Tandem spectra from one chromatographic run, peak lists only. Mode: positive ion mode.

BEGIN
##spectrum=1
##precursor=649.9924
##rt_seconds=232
# m/z	Intensity (%)
102.0541	32
110.0697	32
120.0796	65
129.1010	100
156.0758	39
171.1123	51
201.1221	39
209.0910	86
226.1209	35
230.1489	45
241.0793	31
242.1551	34
317.1867	31
356.1376	53
END

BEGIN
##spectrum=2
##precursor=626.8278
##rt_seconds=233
# m/z	Intensity (%)
110.0708	22
129.1024	57
136.0744	27
155.0835	21
173.1279	19
183.1493	20
185.0922	20
227.1012	21
237.1227	66
265.1153	26
304.1456	18
623.0287	40
624.0322	100
625.0322	27
END

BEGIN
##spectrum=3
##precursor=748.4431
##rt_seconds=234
# m/z	Intensity (%)
120.0782	30
129.1011	100
187.1087	31
199.1076	33
199.1778	49
203.1036	34
223.1543	67
227.1746	52
229.1541	42
251.1495	42
272.1236	40
486.2497	32
599.3288	35
712.4213	36
END

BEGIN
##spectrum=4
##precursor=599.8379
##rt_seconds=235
# m/z	Intensity (%)
127.0861	56
129.1021	54
155.0805	100
169.1320	43
181.0965	38
240.0999	37
248.1577	79
270.1066	40
284.1595	54
361.2396	46
413.2001	67
492.2896	95
498.2913	39
526.2855	56
END

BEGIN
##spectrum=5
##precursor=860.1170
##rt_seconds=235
# m/z	Intensity (%)
102.0548	56
129.1023	90
155.0795	33
169.0941	46
169.1326	100
197.1289	94
213.0884	35
227.1029	47
230.1506	46
259.0890	38
296.1957	43
316.1089	46
628.3406	45
725.3883	69
END

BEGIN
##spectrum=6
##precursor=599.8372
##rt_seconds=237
# m/z	Intensity (%)
120.0800	28
129.1002	100
136.0743	44
147.1115	44
155.0810	48
181.0993	30
187.1058	59
213.0861	31
215.1009	30
248.1586	41
428.2478	29
441.2029	36
446.2574	65
492.2839	31
END

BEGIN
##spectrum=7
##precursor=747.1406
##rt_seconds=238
# m/z	Intensity (%)
129.1020	100
155.0809	35
227.1029	34
230.1500	44
237.1230	33
265.1159	32
295.1743	32
370.6977	40
393.2099	42
492.2789	59
547.2869	33
643.3391	29
740.3901	85
741.3924	40
END

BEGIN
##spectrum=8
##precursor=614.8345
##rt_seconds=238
# m/z	Intensity (%)
127.0859	27
129.1022	100
136.0754	35
155.0800	73
169.1315	31
197.1256	28
199.1073	84
226.1182	78
226.1529	34
227.1013	74
230.1505	34
248.1561	37
339.1983	38
565.2972	81
END

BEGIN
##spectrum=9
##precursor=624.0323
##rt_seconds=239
# m/z	Intensity (%)
477.9870	5
540.0052	12
558.0144	5
622.0289	100
END

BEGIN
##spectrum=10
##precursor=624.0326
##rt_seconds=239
# m/z	Intensity (%)
477.9878	4
540.0054	13
558.0159	4
622.0286	100
END

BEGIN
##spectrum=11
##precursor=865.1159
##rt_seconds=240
# m/z	Intensity (%)
127.0886	18
129.1017	29
155.0811	28
169.1338	70
197.1276	100
198.1298	19
296.1949	42
466.2271	17
547.2814	18
628.3451	21
646.3511	25
740.3922	49
741.3942	22
841.4308	23
END

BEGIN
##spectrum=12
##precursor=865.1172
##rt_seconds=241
# m/z	Intensity (%)
129.1021	12
155.0804	15
169.1330	51
197.1280	100
198.1299	14
227.1007	18
296.1966	27
318.1435	13
547.2859	31
613.3282	12
646.3520	28
740.3913	38
741.3944	22
841.4360	16
END

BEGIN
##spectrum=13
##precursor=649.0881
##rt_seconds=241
# m/z	Intensity (%)
129.1039	36
136.0751	42
155.0815	65
169.0987	32
169.1337	47
171.1124	27
197.1277	100
216.0969	32
226.1186	26
250.1185	32
296.2018	34
318.1429	32
370.7021	50
400.2227	27
END

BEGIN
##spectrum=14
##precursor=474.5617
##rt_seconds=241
# m/z	Intensity (%)
110.0714	39
120.0818	100
127.0860	20
129.1022	61
143.1172	39
169.1321	34
175.1229	20
187.1057	31
187.1441	35
197.1268	19
215.1137	29
411.2286	22
428.2596	31
429.2617	19
END

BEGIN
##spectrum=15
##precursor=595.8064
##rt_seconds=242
# m/z	Intensity (%)
101.0671	24
120.0793	30
129.1024	30
143.1153	21
183.1129	23
185.0912	23
187.0688	23
187.1431	19
200.1392	100
201.1405	35
228.1347	43
244.1318	17
299.1734	17
452.7576	29
END

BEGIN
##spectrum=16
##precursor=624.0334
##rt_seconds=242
# m/z	Intensity (%)
477.9877	6
540.0049	13
558.0165	5
622.0291	100
END

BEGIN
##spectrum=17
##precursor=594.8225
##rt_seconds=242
# m/z	Intensity (%)
120.0806	7
129.1008	13
141.1018	8
143.1176	8
155.1181	12
175.1173	7
183.1129	13
200.1388	100
201.1405	14
228.1340	25
261.1569	9
299.1719	10
419.2238	12
550.2635	10
END

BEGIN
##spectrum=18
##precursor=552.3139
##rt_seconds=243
# m/z	Intensity (%)
129.1021	93
171.1108	37
175.1177	32
181.0965	30
201.1243	42
213.1229	96
229.1185	33
241.1176	100
245.1221	33
340.1850	44
361.2186	37
490.2603	64
510.2569	31
528.2621	25
END

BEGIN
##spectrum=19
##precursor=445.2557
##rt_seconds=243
# m/z	Intensity (%)
110.0703	81
129.1017	66
143.0812	100
147.1124	34
155.0816	26
173.1280	25
185.0905	48
187.1058	51
191.0852	34
213.0864	82
223.1544	27
226.1534	24
251.1489	32
427.1810	43
END

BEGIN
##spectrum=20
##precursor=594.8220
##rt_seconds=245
# m/z	Intensity (%)
102.0541	52
110.0702	33
120.0788	55
129.1014	88
141.1036	55
143.1161	33
147.1155	31
187.1077	49
200.1397	100
213.0872	56
226.1498	36
227.1041	42
228.1331	63
427.1843	31
END

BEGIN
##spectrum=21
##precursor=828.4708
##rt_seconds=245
# m/z	Intensity (%)
129.1017	100
199.1060	32
213.1242	49
226.1187	19
227.1002	40
241.1154	62
242.1196	19
246.1777	20
340.1866	19
362.1816	19
714.3848	24
714.4326	20
714.8901	31
828.4745	24
END

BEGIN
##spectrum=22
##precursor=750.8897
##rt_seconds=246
# m/z	Intensity (%)
120.0800	36
129.1011	100
136.0739	66
155.0818	46
167.0786	30
199.1072	31
201.1234	34
227.1020	61
268.1281	42
378.1991	32
492.2791	71
547.2830	36
628.3510	32
658.3414	41
END

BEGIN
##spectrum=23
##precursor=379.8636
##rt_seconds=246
# m/z	Intensity (%)
120.0803	68
121.0835	25
129.1015	100
130.0877	17
167.0807	40
167.1162	19
199.1068	20
201.0729	24
209.0843	17
213.1084	21
227.1054	59
246.0939	18
252.1712	18
264.1374	18
END

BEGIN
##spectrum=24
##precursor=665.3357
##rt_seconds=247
# m/z	Intensity (%)
110.0715	12
129.1011	19
136.0740	35
155.0774	14
173.1278	12
199.1070	25
201.1210	13
215.1391	12
227.0979	11
238.1207	11
439.2245	11
535.2432	10
622.0270	100
623.0255	17
END

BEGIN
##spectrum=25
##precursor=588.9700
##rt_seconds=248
# m/z	Intensity (%)
110.0701	45
120.0783	26
129.1014	100
131.0848	35
136.0753	58
148.0599	22
159.0915	30
201.1235	37
213.0878	22
227.1119	26
228.1332	26
254.1465	29
269.1252	22
284.1262	23
END

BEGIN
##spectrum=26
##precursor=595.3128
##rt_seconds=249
# m/z	Intensity (%)
110.0705	26
120.0776	14
129.1031	44
136.0744	24
186.1218	12
187.1058	14
199.1059	15
201.1230	100
202.1245	15
226.1553	15
229.1190	24
261.1529	14
299.1695	20
419.2227	14
END

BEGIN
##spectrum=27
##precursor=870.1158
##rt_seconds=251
# m/z	Intensity (%)
129.1012	28
155.0789	24
169.1339	60
197.1272	100
201.0705	17
227.1017	24
296.1959	33
318.1457	16
401.1843	17
547.2820	20
549.3022	19
646.3575	19
755.3878	34
856.4355	20
END

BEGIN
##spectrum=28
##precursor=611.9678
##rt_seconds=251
# m/z	Intensity (%)
110.0701	27
120.0792	19
129.1021	45
136.0756	100
173.1277	56
183.1503	33
200.1380	18
201.1240	40
211.1423	57
229.1160	21
235.1183	23
237.1229	32
246.1423	28
329.1458	23
END

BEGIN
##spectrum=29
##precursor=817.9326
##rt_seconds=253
# m/z	Intensity (%)
129.1007	51
183.1476	29
203.0980	36
211.1446	51
213.0870	42
227.1044	39
259.0919	26
282.1807	64
342.1300	84
360.1380	32
413.1643	100
431.1744	49
444.2485	56
612.3333	44
END

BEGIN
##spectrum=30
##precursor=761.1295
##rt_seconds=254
# m/z	Intensity (%)
101.0678	22
110.0679	22
120.0754	26
129.0989	63
173.1231	47
211.1373	24
244.0876	22
326.1638	46
550.2531	30
648.8253	22
685.3276	100
686.3261	34
712.8537	53
713.3521	42
END

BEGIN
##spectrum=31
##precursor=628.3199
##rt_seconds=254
# m/z	Intensity (%)
110.0699	39
120.0794	47
129.0991	95
130.0473	86
136.0732	65
147.0728	53
159.0884	39
183.1461	43
214.1521	100
226.1507	50
227.1032	41
242.1432	40
244.0880	37
267.1036	41
END

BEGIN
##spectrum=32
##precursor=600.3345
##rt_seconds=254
# m/z	Intensity (%)
110.0691	39
120.0784	100
129.0992	57
136.0738	34
143.1148	33
171.1083	32
185.0874	39
212.1357	20
227.0972	35
273.1549	22
280.1584	19
441.7533	20
486.2671	31
585.3296	21
END

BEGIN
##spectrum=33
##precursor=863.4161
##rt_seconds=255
# m/z	Intensity (%)
110.0667	10
129.0961	10
173.0850	14
173.1213	100
183.1421	24
201.1149	64
211.1345	16
243.0983	19
272.1498	33
325.1713	15
355.1837	10
373.1909	15
453.2267	16
552.2883	15
END

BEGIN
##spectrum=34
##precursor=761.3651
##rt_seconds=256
# m/z	Intensity (%)
101.0659	58
110.0662	48
120.0747	42
129.0973	100
136.0697	47
159.0836	58
167.0785	37
171.1064	38
201.1125	65
227.0928	46
370.1452	38
532.2592	42
685.3113	92
714.3239	40
END

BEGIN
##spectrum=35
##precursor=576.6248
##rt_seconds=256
# m/z	Intensity (%)
110.0688	39
120.0781	70
127.0815	39
129.0956	100
136.0706	46
147.1085	42
183.1065	69
184.1021	44
186.1168	43
201.1120	46
212.0934	94
217.1225	40
226.1477	52
284.1201	43
END

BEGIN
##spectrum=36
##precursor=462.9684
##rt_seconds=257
# m/z	Intensity (%)
110.0688	100
116.0681	17
120.0782	62
130.0830	19
136.0727	99
147.1089	18
166.0569	20
207.1191	21
235.1131	46
237.1185	46
238.1210	13
257.1339	15
285.1286	16
400.1513	14
END

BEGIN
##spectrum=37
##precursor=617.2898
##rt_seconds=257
# m/z	Intensity (%)
110.0686	32
120.0777	20
129.0983	10
130.0821	10
136.0735	23
147.1091	9
166.0565	14
207.1176	11
235.1133	33
237.1182	100
238.1204	13
265.1126	22
539.9944	10
604.3128	9
END

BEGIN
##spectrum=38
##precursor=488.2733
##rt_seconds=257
# m/z	Intensity (%)
116.0676	30
120.0779	100
129.0994	16
141.0638	11
158.0889	25
175.1151	35
185.1597	12
186.0856	89
187.0907	16
199.1779	11
257.1555	13
263.1330	57
299.1664	23
387.2625	15
END

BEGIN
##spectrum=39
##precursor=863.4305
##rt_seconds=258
# m/z	Intensity (%)
120.0779	30
129.0980	28
173.1243	100
183.1448	25
201.1185	40
226.0771	22
226.1121	24
228.1290	30
243.1010	27
272.1534	39
276.1136	25
325.1846	31
373.2026	23
453.2384	31
END

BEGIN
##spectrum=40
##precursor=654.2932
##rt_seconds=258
# m/z	Intensity (%)
110.0694	48
120.0788	52
129.0995	46
133.0566	100
136.0725	28
155.0779	34
199.1065	30
209.0887	26
217.1291	52
226.1145	27
227.0966	38
241.0697	34
311.2010	26
565.2859	51
END

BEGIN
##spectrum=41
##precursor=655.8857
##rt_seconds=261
# m/z	Intensity (%)
110.0707	45
129.1014	100
132.0873	29
136.0755	31
169.1338	28
183.1449	30
226.1202	28
226.1547	30
227.1049	36
240.0943	29
294.1425	44
312.1537	57
383.1879	32
442.2362	29
END

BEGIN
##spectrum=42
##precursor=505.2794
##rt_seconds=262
# m/z	Intensity (%)
120.0812	29
129.1016	100
136.0757	31
147.1141	29
155.0812	56
195.1134	22
199.1061	32
201.0867	31
226.1176	53
227.1005	56
230.1466	18
304.1639	35
311.2047	26
401.2205	21
END

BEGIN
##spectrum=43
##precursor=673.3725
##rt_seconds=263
# m/z	Intensity (%)
110.0712	34
129.1012	100
130.1047	34
136.0761	28
155.0812	49
199.1087	30
213.0879	53
227.1022	44
237.1345	27
242.1828	49
261.1615	34
286.1748	84
460.2523	37
611.2994	27
END

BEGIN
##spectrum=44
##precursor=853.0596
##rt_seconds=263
# m/z	Intensity (%)
104.0517	45
230.1145	25
238.1164	26
292.0777	66
305.0981	55
339.1669	30
357.1739	24
374.2023	24
402.2458	34
408.1079	41
431.1409	42
465.1273	100
588.3064	23
768.8890	29
END

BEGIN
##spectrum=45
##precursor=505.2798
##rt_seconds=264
# m/z	Intensity (%)
110.0708	31
116.0707	38
120.0829	28
129.1010	100
130.0840	40
136.0752	75
155.0809	75
175.1196	31
201.1210	33
227.1022	67
238.1186	27
248.1607	28
254.1474	29
352.1654	28
END

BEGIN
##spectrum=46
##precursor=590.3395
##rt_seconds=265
# m/z	Intensity (%)
110.0702	54
120.0791	39
129.1019	76
136.0745	41
143.0804	67
173.1262	41
183.1130	48
185.0931	37
191.0840	40
201.1235	88
213.0870	100
226.1211	35
226.1548	39
283.1776	47
END

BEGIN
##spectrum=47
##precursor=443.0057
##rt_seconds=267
# m/z	Intensity (%)
104.0522	33
127.0863	29
129.1014	84
130.0862	30
143.0821	49
147.1108	30
185.0918	25
191.0849	44
201.1223	100
213.0878	68
226.1537	42
228.1316	29
229.1176	33
283.1771	25
END

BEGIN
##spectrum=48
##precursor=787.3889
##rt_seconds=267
# m/z	Intensity (%)
110.0695	76
129.1011	63
130.0489	71
136.0776	71
147.0761	58
159.1115	61
161.0899	100
186.0865	48
187.1100	80
189.0887	90
251.1466	46
260.1576	67
270.1449	96
271.1472	48
END

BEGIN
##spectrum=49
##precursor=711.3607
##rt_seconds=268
# m/z	Intensity (%)
120.0809	61
129.1021	94
187.1442	59
201.1234	76
226.1159	66
242.1482	58
244.0938	63
261.1550	56
326.1698	61
329.1794	62
419.2225	54
515.2425	100
550.2634	71
678.3188	50
END

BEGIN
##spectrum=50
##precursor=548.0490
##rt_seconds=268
# m/z	Intensity (%)
110.0705	100
120.0799	89
129.1010	75
141.1004	42
169.0947	78
173.1277	55
209.1013	41
215.1404	33
249.1251	34
251.1508	43
280.1408	34
308.1715	30
365.2318	37
393.2232	37
END

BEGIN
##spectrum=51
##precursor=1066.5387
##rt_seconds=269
# m/z	Intensity (%)
227.1028	35
244.0916	51
261.1556	51
387.1844	79
402.1673	48
404.2126	42
419.2235	83
497.2230	44
515.2451	100
516.2520	34
550.2618	46
809.9188	52
879.4481	34
1066.5377	96
END

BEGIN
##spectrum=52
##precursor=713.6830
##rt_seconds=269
# m/z	Intensity (%)
120.0806	96
129.1010	58
136.0735	43
171.0772	45
173.1272	48
183.1093	47
183.1492	46
187.1416	44
215.1376	48
249.1216	58
326.1683	92
343.1945	64
515.2435	75
550.2589	100
END

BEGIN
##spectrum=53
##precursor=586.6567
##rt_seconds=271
# m/z	Intensity (%)
116.0673	17
120.0801	45
129.1021	100
155.0819	38
183.1479	17
187.0694	21
199.1045	34
201.1244	21
211.1419	18
213.0847	40
226.1179	34
261.1560	18
467.2972	19
536.3208	17
END

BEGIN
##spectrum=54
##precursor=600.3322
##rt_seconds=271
# m/z	Intensity (%)
110.0714	34
120.0803	78
129.1028	100
147.1126	17
171.1129	40
183.1494	17
197.1671	23
200.1372	32
200.1762	21
201.1217	21
213.0871	17
226.1548	16
370.2065	17
480.2200	16
END

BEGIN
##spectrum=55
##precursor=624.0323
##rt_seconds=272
# m/z	Intensity (%)
477.9880	5
540.0053	12
558.0158	4
622.0294	100
END

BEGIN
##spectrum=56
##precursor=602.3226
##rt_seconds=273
# m/z	Intensity (%)
110.0715	8
116.0708	10
120.0798	16
129.1016	24
155.1166	20
171.1105	9
183.1134	10
200.1388	100
201.1398	8
226.1192	10
228.1331	33
261.1561	8
314.1657	14
419.2240	9
END

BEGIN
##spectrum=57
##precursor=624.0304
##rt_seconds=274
# m/z	Intensity (%)
477.9891	5
540.0043	13
558.0153	4
622.0291	100
END

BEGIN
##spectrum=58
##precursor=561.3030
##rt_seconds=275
# m/z	Intensity (%)
110.0724	16
120.0829	13
129.1016	20
146.0581	21
159.0902	21
166.0604	24
188.0700	100
189.0733	14
205.0960	21
209.1401	11
220.1075	15
227.1018	14
237.1345	49
350.2169	17
END

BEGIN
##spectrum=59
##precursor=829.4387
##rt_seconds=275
# m/z	Intensity (%)
120.0801	44
127.0861	52
129.1022	89
136.0755	75
199.1076	65
201.1224	45
226.1185	43
227.1018	100
229.1168	48
327.1645	67
345.1742	48
440.2445	52
521.2321	45
659.3171	45
END

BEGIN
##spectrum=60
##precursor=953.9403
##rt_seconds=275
# m/z	Intensity (%)
199.1045	29
217.0786	22
260.0853	23
283.1762	46
315.1258	22
331.1228	24
384.1487	29
402.1606	100
515.2453	39
614.3095	23
665.2625	21
729.3370	20
947.4255	51
948.4381	31
END

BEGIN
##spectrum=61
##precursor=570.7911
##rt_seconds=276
# m/z	Intensity (%)
102.0540	21
120.0793	29
129.1018	100
130.1040	18
132.1010	14
155.0798	19
169.1046	14
171.1114	14
173.0919	44
183.0736	24
201.0862	25
213.0827	17
227.1087	17
240.1335	45
END

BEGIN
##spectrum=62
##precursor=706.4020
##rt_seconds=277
# m/z	Intensity (%)
102.0529	33
120.0854	22
129.1010	47
174.0923	18
183.1112	24
199.0702	18
217.0792	22
226.1173	28
227.1001	23
228.1712	27
229.1181	100
240.1344	23
267.1084	19
340.1893	27
END

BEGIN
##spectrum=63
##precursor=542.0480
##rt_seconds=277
# m/z	Intensity (%)
110.0724	22
120.0801	67
129.1029	100
130.0847	21
136.0744	53
155.0806	51
199.1069	29
226.1190	62
227.1018	41
233.1643	44
248.1577	25
311.2089	29
339.2057	22
537.3236	24
END

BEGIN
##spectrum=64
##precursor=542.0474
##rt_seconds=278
# m/z	Intensity (%)
110.0725	20
120.0798	70
129.1017	100
130.0858	22
136.0743	28
147.1111	36
155.0818	43
199.1061	29
201.1248	21
226.1178	47
227.1040	24
233.1664	30
258.1587	21
536.3217	44
END

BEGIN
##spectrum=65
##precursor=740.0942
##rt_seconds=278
# m/z	Intensity (%)
120.0820	39
129.1020	92
155.0820	35
159.0880	51
183.1491	35
185.1642	80
199.1079	34
201.1273	62
212.1028	39
213.1579	100
214.1640	41
217.1219	44
226.1545	37
227.1010	65
END

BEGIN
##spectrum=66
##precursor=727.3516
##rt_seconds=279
# m/z	Intensity (%)
110.0702	61
120.0810	31
129.1024	100
199.1067	28
226.1166	32
227.1034	28
348.1862	33
370.2541	26
405.2084	48
536.2501	40
537.2512	26
664.3091	30
674.3611	49
675.3640	37
END

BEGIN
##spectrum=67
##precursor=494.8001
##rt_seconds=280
# m/z	Intensity (%)
120.0804	46
157.1086	61
159.0761	98
173.1279	40
176.1040	42
211.1544	83
217.1368	34
228.1794	41
245.1266	58
256.1750	40
272.1604	100
285.1628	53
314.1452	61
472.2998	91
END

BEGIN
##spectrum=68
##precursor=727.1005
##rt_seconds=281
# m/z	Intensity (%)
110.0714	100
120.0798	33
129.1019	87
173.1279	37
226.1186	41
227.1039	47
261.1546	48
267.1104	37
398.2485	35
405.2059	63
536.2490	56
545.3166	37
647.2805	43
674.3603	82
END

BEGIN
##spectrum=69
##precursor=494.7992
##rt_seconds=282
# m/z	Intensity (%)
113.0677	37
120.0808	37
129.1019	98
159.0783	100
173.1279	31
199.1826	39
211.1548	82
213.0849	39
217.1297	34
228.1839	90
256.1786	59
272.1600	60
332.1549	34
472.3044	45
END

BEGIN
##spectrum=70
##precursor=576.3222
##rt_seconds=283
# m/z	Intensity (%)
110.0707	100
120.0806	50
129.1026	26
141.1021	47
159.0936	30
169.0982	39
185.1635	80
187.1065	31
187.1425	58
209.1009	39
262.1362	29
280.1379	30
308.1711	24
393.2244	25
END

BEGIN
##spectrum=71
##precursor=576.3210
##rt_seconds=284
# m/z	Intensity (%)
110.0701	69
120.0802	77
129.1008	100
141.1002	34
166.0593	35
169.1339	27
185.1652	44
187.1443	37
199.1094	28
213.0853	27
213.1609	33
237.1326	32
298.1463	27
395.2131	26
END

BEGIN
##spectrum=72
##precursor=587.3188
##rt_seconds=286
# m/z	Intensity (%)
110.0705	32
120.0792	42
127.0852	26
129.1020	100
155.0818	67
173.1300	32
199.1093	42
201.1197	39
226.1537	33
227.1037	39
242.1116	38
294.1817	37
484.3141	36
558.0134	40
END

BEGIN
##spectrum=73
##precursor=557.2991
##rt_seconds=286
# m/z	Intensity (%)
110.0709	39
120.0811	100
121.0839	17
129.1010	27
147.1138	16
171.1134	29
185.1650	49
186.1680	17
201.1229	20
209.1020	23
213.1589	21
223.1542	21
230.0806	18
235.1078	20
END

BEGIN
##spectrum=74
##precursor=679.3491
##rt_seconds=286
# m/z	Intensity (%)
120.0799	22
129.1015	100
136.0759	28
155.0804	23
169.1322	16
183.1498	20
186.0856	17
187.0721	19
188.0706	21
199.1068	46
226.1516	22
227.1025	35
242.1169	19
311.2058	16
END

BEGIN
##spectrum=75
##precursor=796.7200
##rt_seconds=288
# m/z	Intensity (%)
129.1019	98
130.0486	46
136.0741	48
147.0753	72
171.1104	28
173.1302	43
183.1467	34
199.1097	56
226.1175	30
227.1011	100
260.1586	59
331.1643	34
674.3640	35
729.9395	42
END

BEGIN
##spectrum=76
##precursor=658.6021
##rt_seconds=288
# m/z	Intensity (%)
110.0695	49
120.0788	37
129.1007	100
136.0762	47
155.0808	39
199.1060	69
199.1436	22
201.1221	23
213.0880	21
226.1203	24
227.1032	33
230.1494	20
243.1269	24
341.1445	25
END

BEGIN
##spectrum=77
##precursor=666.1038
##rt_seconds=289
# m/z	Intensity (%)
120.0820	25
129.1021	65
136.0756	15
147.1125	14
155.0807	16
198.1250	18
199.1065	15
213.0834	20
226.1187	17
227.1038	27
248.1594	15
311.2082	17
427.1801	21
622.0270	100
END

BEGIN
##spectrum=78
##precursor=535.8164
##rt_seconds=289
# m/z	Intensity (%)
102.0506	44
129.1024	100
133.0894	68
144.0740	44
155.0813	41
155.1178	38
166.0906	54
177.1108	90
191.0861	41
199.1075	41
227.0966	46
299.0684	42
304.1672	41
333.1895	44
END

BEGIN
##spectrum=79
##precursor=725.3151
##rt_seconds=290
# m/z	Intensity (%)
104.0531	51
129.1020	90
136.0752	37
155.0834	35
199.1074	53
201.1203	37
203.1206	39
213.0859	66
226.1534	36
227.1040	46
245.0954	100
300.1337	43
344.1637	65
382.1564	40
END

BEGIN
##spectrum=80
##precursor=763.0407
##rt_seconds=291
# m/z	Intensity (%)
120.0797	65
129.1008	100
130.0853	24
136.0747	51
169.1314	25
199.1052	24
203.1049	22
212.1022	30
213.0859	45
226.1550	44
227.1001	33
229.1164	30
270.1104	23
271.1052	23
END

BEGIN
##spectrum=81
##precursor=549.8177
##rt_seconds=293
# m/z	Intensity (%)
129.1003	52
133.0860	100
134.0883	18
136.0746	36
144.0756	22
146.0938	16
152.0560	20
160.1206	17
177.1107	37
185.0912	16
213.0854	26
237.1221	17
314.1418	17
463.2455	16
END

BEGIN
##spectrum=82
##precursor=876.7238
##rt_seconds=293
# m/z	Intensity (%)
120.0797	67
129.1015	100
136.0755	61
155.0807	48
169.1327	25
183.1477	25
199.1073	29
226.1166	32
227.1024	52
230.1502	31
339.2016	29
467.2993	24
547.2867	22
565.2953	31
END

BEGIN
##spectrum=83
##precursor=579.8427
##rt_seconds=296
# m/z	Intensity (%)
101.0745	30
102.0657	29
120.0790	73
129.1014	79
133.0857	100
144.0755	66
159.0888	45
166.0884	76
169.0993	30
177.1108	91
201.1228	37
221.1381	28
309.1949	27
496.2732	27
END

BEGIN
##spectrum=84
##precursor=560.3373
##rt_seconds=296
# m/z	Intensity (%)
102.0675	41
111.0725	25
113.0573	22
120.0814	93
124.0818	27
129.1008	28
133.0863	100
143.0808	21
146.0931	26
177.1093	40
201.1207	31
207.1128	22
215.1325	29
326.1673	28
END

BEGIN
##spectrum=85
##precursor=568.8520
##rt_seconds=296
# m/z	Intensity (%)
102.0657	33
111.0704	22
120.0806	27
124.0810	22
133.0854	100
136.0785	30
144.0743	22
146.0942	37
177.1112	67
187.1059	30
203.1006	21
221.1364	37
223.1587	22
559.3193	23
END

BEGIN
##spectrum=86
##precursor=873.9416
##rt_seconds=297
# m/z	Intensity (%)
102.0530	17
115.0843	24
120.0809	42
129.1020	100
130.1041	20
155.0795	25
167.0806	24
169.0952	19
175.1112	20
199.1065	24
209.0930	17
227.1028	36
319.1787	17
755.3502	18
END

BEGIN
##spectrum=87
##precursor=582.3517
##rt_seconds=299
# m/z	Intensity (%)
102.0662	37
110.0722	26
124.0797	39
129.1045	46
133.0863	100
136.0743	36
146.0915	26
155.0801	20
155.1000	31
177.1114	74
199.1295	23
226.1559	20
312.1601	22
328.1896	20
END

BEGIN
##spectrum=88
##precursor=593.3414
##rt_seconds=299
# m/z	Intensity (%)
120.0791	24
127.0875	20
129.1009	39
133.0853	100
136.0748	21
144.0758	52
146.0948	20
166.0904	28
177.1123	63
221.1376	29
226.1540	37
229.1151	25
265.1619	25
391.1935	22
END

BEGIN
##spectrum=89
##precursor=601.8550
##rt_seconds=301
# m/z	Intensity (%)
110.0720	63
129.1029	72
136.0731	51
144.0753	86
155.0786	84
171.0773	63
173.1281	100
199.1793	59
209.1017	62
213.0876	63
229.0981	56
257.1464	52
321.1668	49
343.1354	53
END

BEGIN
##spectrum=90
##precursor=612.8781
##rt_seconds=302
# m/z	Intensity (%)
102.0685	17
124.0816	12
129.1019	49
133.0853	100
136.0755	12
144.0759	36
155.1001	19
166.0880	18
175.0951	19
177.1125	71
178.1104	20
188.1039	19
219.1190	12
221.1395	18
END

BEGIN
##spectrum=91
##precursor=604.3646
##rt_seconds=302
# m/z	Intensity (%)
102.0662	28
117.0892	14
120.0814	18
124.0794	26
129.1012	25
133.0856	100
146.0928	26
155.0983	15
155.1168	14
159.1053	11
175.0930	11
177.1113	51
200.1382	10
221.1360	11
END

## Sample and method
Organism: Homo sapiens
MS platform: maXis
Material: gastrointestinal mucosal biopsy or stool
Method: aqueous extract, maXis
Dataset: Human dataset
Tags: Human, Gastrointestinal tract
